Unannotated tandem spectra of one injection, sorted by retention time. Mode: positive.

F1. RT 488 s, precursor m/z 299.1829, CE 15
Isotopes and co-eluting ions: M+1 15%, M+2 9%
intense: 105.0704, 173.9197, 175.0611, 179.0880, 187.0718, 217.1176, 217.1562, 218.8829, 253.1806 | moderate: 107.0854, 128.0638, 132.0378, 133.0909, 137.0603, 150.0606, 165.9146, 171.1193, 172.1269, 198.1023, 199.1475, 223.1127, 242.1582, 246.1160, 256.3189

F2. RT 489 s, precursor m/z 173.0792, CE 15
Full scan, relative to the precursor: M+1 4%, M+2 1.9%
intense: 105.0430, 115.0528, 119.0834, 128.0662, 129.0710, 131.0617, 141.0683, 159.1031

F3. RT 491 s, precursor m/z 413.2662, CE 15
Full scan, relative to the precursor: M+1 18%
intense: 119.0866, 135.0895, 182.1009, 208.1257, 274.9529, 282.1505, 320.2076, 413.2641 | moderate: 123.0448, 161.1314, 171.9981, 193.0494, 282.8763, 289.1752, 301.1399, 313.0249, 315.1223, 325.1641

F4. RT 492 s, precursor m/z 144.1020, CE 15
intense: 144.1022 | moderate: 143.0748

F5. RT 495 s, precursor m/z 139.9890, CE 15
intense: 120.0510, 121.8525, 131.1402

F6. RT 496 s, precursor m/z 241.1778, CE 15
intense: 115.0537, 117.0443, 121.0313, 145.0879, 147.1159, 164.0674, 171.0663, 195.9599, 204.0615 | moderate: 115.9651

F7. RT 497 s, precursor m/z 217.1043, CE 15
intense: 116.0651, 134.1128, 135.0812, 176.1163, 184.1300, 203.1072 | moderate: 136.0237, 143.0679, 174.0896, 187.0109

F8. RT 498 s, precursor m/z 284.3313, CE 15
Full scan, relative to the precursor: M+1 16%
intense: 284.3324 | moderate: 138.0030, 172.0743, 219.9726, 225.2233, 255.1584 | faint: 108.0286, 112.0945, 122.0909, 123.0568, 133.0642, 140.0120, 141.8575, 146.1529, 149.9652, 156.9749, 165.9407, 173.8389, 175.0107, 186.0767, 190.9087, 197.0399, 198.8715, 203.0948, 210.1970, 213.9681, 216.0657, 219.2708, 222.0319, 227.2681, 235.9460, 237.9828, 241.0048, 251.7937, 273.3316, 277.8670

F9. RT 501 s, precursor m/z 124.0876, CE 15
intense: 124.0872

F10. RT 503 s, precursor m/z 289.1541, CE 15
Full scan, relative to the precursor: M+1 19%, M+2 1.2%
intense: 129.9888, 143.0887, 161.0579, 174.1046, 210.2187, 220.1247, 230.8156, 231.0697, 249.0477, 251.1870, 253.8380, 268.0625, 271.1715, 272.8513 | moderate: 179.0381, 187.0928, 205.9935, 214.0672, 232.1891, 240.1077, 251.0534

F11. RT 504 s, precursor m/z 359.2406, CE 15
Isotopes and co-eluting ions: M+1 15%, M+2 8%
intense: 359.2371 | moderate: 301.1710, 354.2390 | faint: 107.0888, 108.0433, 131.0726, 189.9816, 207.7691, 217.0579, 220.0352, 253.9902, 255.1097, 285.7596, 288.2263, 313.2009, 332.1688, 334.2029

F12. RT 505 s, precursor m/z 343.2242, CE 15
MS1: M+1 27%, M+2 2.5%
intense: 262.8105 | moderate: 118.8955, 128.0600, 147.0852, 231.1628, 240.2320, 243.1505, 253.9590, 302.1434, 310.3086, 314.0867, 319.1367, 335.7299, 343.2286

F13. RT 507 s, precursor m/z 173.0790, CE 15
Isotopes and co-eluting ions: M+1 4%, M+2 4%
intense: 133.0654, 157.0896, 159.0960, 173.0789 | moderate: 129.0676, 131.9271, 144.0788

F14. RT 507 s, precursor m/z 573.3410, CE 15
intense: 135.0827, 361.1443, 367.1403, 406.9970, 429.0820, 480.7482, 485.7671, 505.1190, 509.1537, 518.5606, 539.0707, 571.1559, 573.3372 | moderate: 109.9351, 177.0493, 184.8915, 200.1157, 215.0484, 266.0173, 275.1313, 311.1207, 329.1375, 352.8499, 365.4484, 375.8165, 378.7915, 387.2400, 407.9958, 409.7044, 462.0314, 477.0877, 489.9367, 512.2191, 548.0142, 553.1677, 559.3504

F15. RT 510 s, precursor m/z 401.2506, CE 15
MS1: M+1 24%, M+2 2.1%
intense: 297.2991 | moderate: 140.0673, 185.8853, 217.0817, 229.1064, 281.8311, 283.0285, 283.2625, 325.2668, 329.1643, 333.1796, 363.0756, 385.0060, 401.2512

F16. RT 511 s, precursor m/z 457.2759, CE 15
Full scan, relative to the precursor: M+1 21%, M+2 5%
intense: 457.2794 | moderate: 260.1819, 293.6808, 302.3378, 457.2693 | faint: 121.8456, 125.9700, 161.1316, 172.7945, 196.0238, 196.2449, 229.0635, 234.9460, 252.9711, 282.0735, 282.2540, 307.1690, 312.9693, 317.2007, 317.8653, 329.3923, 337.7681, 361.3615, 367.8780, 385.7871, 388.7996, 396.4235, 400.3803, 408.6854, 420.8573, 433.9877, 440.7446, 441.4168, 443.2463, 449.3485, 453.3812

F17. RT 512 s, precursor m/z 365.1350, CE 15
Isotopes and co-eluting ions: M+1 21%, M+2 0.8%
intense: 365.1332 | moderate: 191.1090, 299.8098, 306.8526 | faint: 126.0373, 136.9873, 137.9179, 142.0640, 153.0656, 194.0760, 210.1249, 230.0243, 251.1383, 261.1909, 266.8809, 270.0696, 273.0242, 276.3089, 304.3132, 306.8604, 310.6875, 318.3841, 337.0810, 338.3372, 346.8546, 361.8436

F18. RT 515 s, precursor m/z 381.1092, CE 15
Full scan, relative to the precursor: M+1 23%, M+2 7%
intense: 117.0631, 163.0070, 176.1580, 179.9163, 186.1491, 186.9162, 191.0659, 223.0953, 228.8291, 237.7939, 244.7372, 284.8900, 286.9160, 294.7234, 312.1857, 329.9514, 359.1505, 367.0450, 369.8908, 376.4167, 377.0115, 377.0254 | moderate: 115.9591, 116.9062, 123.0738, 134.1532, 174.8913, 176.1065, 204.9050, 251.0023, 300.3030, 314.2272, 314.2372, 317.8065, 336.8517, 364.8431

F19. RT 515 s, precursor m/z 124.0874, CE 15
intense: 124.0868

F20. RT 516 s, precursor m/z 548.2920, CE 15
intense: 516.2843, 548.2962 | moderate: 112.0500, 116.9966, 158.9604, 176.9996, 200.8642, 227.1194, 232.9805, 243.0956, 266.9132, 273.2337, 287.1595, 301.1635, 308.8469, 318.1369, 335.2796, 346.1689, 353.2931, 357.9520, 365.1888, 371.2918, 380.7290, 403.8104, 423.2236, 428.9440, 442.2429, 447.5310, 464.8034, 482.2592, 486.1264, 486.4601, 508.9135, 524.8078, 545.2479, 548.2845

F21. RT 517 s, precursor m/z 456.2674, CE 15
intense: 184.8921, 241.9133, 282.2769, 311.2954, 348.1848, 405.2625, 452.5257 | moderate: 108.9348, 137.0598, 167.0818, 179.0573, 182.8912, 184.8873, 185.8899, 279.9288, 295.1848, 296.8289, 313.2719, 313.3126, 315.1936, 316.1880, 341.1364, 344.1268, 344.8333, 363.3008, 370.8373, 373.1978, 438.2065

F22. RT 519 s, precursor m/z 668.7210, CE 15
intense: 668.7216 | faint: 164.9195, 185.8925, 221.1381, 264.8637, 266.8555, 329.9916, 335.1252, 365.1875, 368.1927, 398.2320, 413.3057, 419.2138, 419.2227, 427.2229, 442.2488, 460.3378, 476.5386, 483.0055, 484.0819, 507.3257, 517.3639, 524.2148, 527.5939, 593.9670, 595.8287, 599.4896, 602.8008, 610.3566, 615.3370, 624.7004, 625.0256, 625.3592, 645.0223, 651.6894, 659.5770

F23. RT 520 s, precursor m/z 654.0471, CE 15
intense: 654.0466 | moderate: 610.3542 | faint: 128.9543, 144.9272, 190.0699, 200.8624, 213.1126, 287.1444, 291.2342, 345.7668, 365.3677, 379.1539, 380.8266, 381.2014, 414.4127, 420.6957, 426.9322, 450.2418, 460.8546, 468.7733, 469.4985, 474.7276, 483.7906, 525.2873, 551.6418, 566.9461, 567.6071, 600.6176, 610.3406, 610.6916, 611.0968, 615.3397, 615.7354, 621.5499, 630.0318, 630.3577

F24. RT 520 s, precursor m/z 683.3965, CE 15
intense: 683.4044 | faint: 177.0486, 184.8736, 254.9902, 272.1572, 292.2266, 331.1760, 353.0918, 371.2239, 372.1568, 372.1856, 380.7427, 383.6996, 389.8589, 393.2318, 415.1917, 419.2294, 479.0368, 485.2631, 487.2264, 507.2809, 515.2720, 517.7803, 527.6641, 559.0484, 572.0430, 578.7518, 583.1898, 611.3762, 639.3758, 639.4022, 639.9832, 640.0302, 640.3765, 640.5837, 677.1092

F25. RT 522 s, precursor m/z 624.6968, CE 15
intense: 624.6952 | moderate: 581.3389 | faint: 218.9215, 231.9775, 232.1282, 247.0888, 277.1786, 304.8490, 363.7723, 367.6919, 391.0752, 399.7040, 405.2102, 407.2013, 428.7884, 484.8181, 485.2611, 495.3214, 505.7906, 515.2772, 527.1140, 532.8234, 540.7913, 549.0938, 556.9780, 561.6631, 580.6720, 580.9995, 581.0104, 581.3464, 595.8372, 597.9056, 601.0121, 608.7381, 613.4216, 616.0405

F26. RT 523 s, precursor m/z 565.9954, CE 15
intense: 565.9968 | faint: 137.8693, 149.0977, 164.0267, 166.1919, 173.1382, 181.2190, 218.1955, 247.2024, 270.3030, 271.1520, 296.9258, 308.0485, 315.9037, 317.9630, 358.8402, 397.9694, 419.2191, 420.2321, 424.0855, 429.7185, 455.8608, 462.7843, 466.4781, 482.9736, 492.5843, 495.2581, 507.2827, 507.5913, 521.9658, 523.9440, 530.3402, 537.3157, 551.2950, 552.8900, 557.5134

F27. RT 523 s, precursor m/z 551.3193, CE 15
intense: 551.3192 | faint: 121.0653, 200.0987, 217.0881, 224.0278, 254.1387, 273.1334, 305.0274, 321.2040, 331.1754, 333.0281, 352.1524, 352.1646, 355.0572, 367.7916, 398.4671, 419.2327, 434.3184, 437.2129, 440.2012, 449.2366, 453.6924, 459.4995, 467.7244, 472.3000, 480.0042, 495.4272, 513.6069, 514.0721, 515.2753, 515.7731, 521.6669, 522.3041, 536.9879, 542.8267, 547.9316

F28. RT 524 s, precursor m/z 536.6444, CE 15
intense: 536.6442 | faint: 184.8907, 203.1479, 215.0901, 287.1411, 295.2197, 315.1828, 320.8614, 346.7617, 384.0078, 392.2056, 403.2274, 419.0571, 420.2190, 423.0003, 427.7248, 441.2437, 446.8475, 451.2401, 456.4069, 467.4561, 469.7920, 476.6817, 488.3152, 488.8589, 489.4100, 493.2664, 495.2657, 495.7027, 497.3870, 507.2893, 508.2857, 512.9594, 519.8956, 524.8065, 530.6495

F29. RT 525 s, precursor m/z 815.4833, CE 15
intense: 815.4817 | moderate: 815.4952 | faint: 146.9219, 154.9660, 216.8649, 243.0243, 284.0122, 382.7721, 410.2232, 414.7888, 430.8769, 476.1841, 485.2642, 584.4321, 603.8244, 618.9122, 640.2246, 650.8791, 660.6257, 665.9478, 670.3811, 705.4037, 705.4191, 713.9024, 730.3939, 735.3964, 749.4202, 749.4461, 750.9445, 751.4474, 764.3386, 770.3958, 772.9108, 773.9669, 780.4502, 811.0510

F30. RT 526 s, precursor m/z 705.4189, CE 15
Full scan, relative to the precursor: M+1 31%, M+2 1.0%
intense: 705.4195 | faint: 662.3664, 662.8654

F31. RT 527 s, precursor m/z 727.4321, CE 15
intense: 727.4341 | faint: 184.8907, 214.0649, 229.1958, 264.8365, 344.7455, 375.1983, 384.8907, 416.6857, 477.9386, 507.1629, 525.0026, 525.7881, 540.5664, 549.6890, 562.4639, 568.2892, 572.7162, 584.1127, 595.3266, 597.4043, 607.0633, 624.8475, 638.4477, 644.8672, 646.3746, 660.3758, 661.8946, 665.6270, 684.3732, 684.8741, 691.6026, 708.3338, 716.7350

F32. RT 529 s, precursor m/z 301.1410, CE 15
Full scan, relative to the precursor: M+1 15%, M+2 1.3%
intense: 212.2393 | moderate: 105.0718, 132.0830, 143.0885, 153.0187, 175.8719, 183.1017, 212.9621, 218.8801, 246.0798, 260.0658

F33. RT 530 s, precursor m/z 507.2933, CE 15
intense: 133.0162, 133.0709, 136.0278, 143.0524, 147.0648, 184.8944, 215.0921, 227.1435, 272.7862, 322.8223, 331.6726, 344.9663, 347.2062, 356.7994, 419.2243, 435.2195 | moderate: 118.9975, 135.0278, 142.9398, 184.8852, 191.0554, 231.0931, 243.1181, 274.0957, 301.2108, 312.8720, 342.8349, 346.8260, 366.7935, 375.9993, 382.3156, 383.1816, 393.0908, 422.8113, 459.7444, 479.2566

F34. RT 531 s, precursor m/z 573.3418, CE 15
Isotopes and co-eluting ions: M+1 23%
intense: 573.3424 | faint: 104.0271, 115.0877, 120.9306, 150.9371, 163.0192, 184.8923, 189.0586, 246.1107, 257.7909, 276.2565, 277.0336, 335.3015, 349.7877, 353.8210, 355.0706, 371.3554, 385.0963, 450.7377, 460.5486, 463.2461, 467.1202, 471.1463, 485.9143, 494.5639, 497.2389, 497.9795, 506.7446, 515.7588, 523.2838, 525.6832, 527.9739, 553.7436, 559.1050, 563.7889, 564.7540

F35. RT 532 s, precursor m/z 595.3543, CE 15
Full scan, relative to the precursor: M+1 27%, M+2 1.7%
intense: 595.3543 | faint: 139.0735, 150.0632, 201.7886, 257.9659, 271.1502, 311.2919, 311.8079, 312.7771, 315.1900, 322.9548, 341.8604, 351.1441, 386.8041, 389.1863, 394.8484, 412.8439, 429.7368, 430.3596, 448.7578, 464.7748, 468.1692, 472.8059, 474.9659, 485.7571, 504.3850, 508.2849, 523.9054, 529.8150, 540.6965, 550.3282, 551.3287, 553.0391, 567.9241, 575.0548, 581.3125

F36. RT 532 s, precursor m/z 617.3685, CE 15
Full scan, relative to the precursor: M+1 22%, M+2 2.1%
intense: 617.3678 | faint: 112.0482, 133.0862, 184.8911, 184.8952, 235.0098, 254.1452, 259.1165, 259.9178, 269.8917, 271.1498, 308.1908, 311.2023, 328.2966, 357.9232, 366.0386, 368.0576, 380.8419, 383.0935, 401.7651, 414.0248, 414.7777, 422.7566, 463.2509, 478.2527, 487.3286, 489.2526, 498.0689, 509.9181, 522.8259, 523.2701, 536.8753, 551.8329, 553.7332, 559.3118, 612.3237

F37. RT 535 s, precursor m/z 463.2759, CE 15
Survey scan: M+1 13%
intense: 463.2760 | faint: 106.0396, 127.0382, 132.0603, 155.0680, 166.1190, 169.8620, 174.9789, 184.8910, 185.1412, 185.8881, 191.9503, 199.0936, 211.9563, 227.2507, 238.7436, 243.1244, 258.8708, 263.1661, 310.7110, 317.9316, 319.9232, 325.3304, 331.1731, 355.6792, 388.3565, 394.2377, 404.8218, 413.4349, 429.0529, 442.5117, 444.3441, 446.1626, 446.9919, 449.3027, 449.5025

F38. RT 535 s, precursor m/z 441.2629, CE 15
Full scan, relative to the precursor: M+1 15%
intense: 441.2613 | faint: 125.0573, 132.9887, 185.0773, 203.1097, 215.0861, 222.1246, 243.1214, 249.1940, 257.1380, 258.1379, 271.1488, 281.0240, 286.1628, 287.1494, 296.1333, 304.7167, 308.0534, 311.1155, 315.9904, 345.1008, 346.7267, 347.3863, 348.1876, 348.8707, 358.4397, 361.1029, 370.1392, 375.2018, 384.0553, 393.3133, 394.6811, 394.8244, 433.0007, 434.2447, 435.2119

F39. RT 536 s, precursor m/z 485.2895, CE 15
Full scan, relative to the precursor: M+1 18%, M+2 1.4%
intense: 485.2905 | faint: 137.0482, 169.0835, 177.0783, 184.8871, 191.1821, 205.0802, 226.9502, 232.9926, 243.1231, 252.7932, 256.2454, 263.1624, 299.1638, 312.0524, 315.1842, 316.7921, 326.7897, 333.1718, 333.1811, 340.0970, 344.8466, 349.0627, 350.1291, 353.7255, 354.1113, 357.3273, 362.7633, 399.1047, 407.7562, 410.2764, 416.8315, 439.1699, 477.0680, 477.0808, 479.8216

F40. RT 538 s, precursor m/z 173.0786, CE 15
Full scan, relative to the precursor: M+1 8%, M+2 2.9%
intense: 103.1222, 131.0726, 144.0796, 161.0937 | moderate: 117.0704, 137.0075

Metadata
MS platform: Waters SYNAPT G2-S
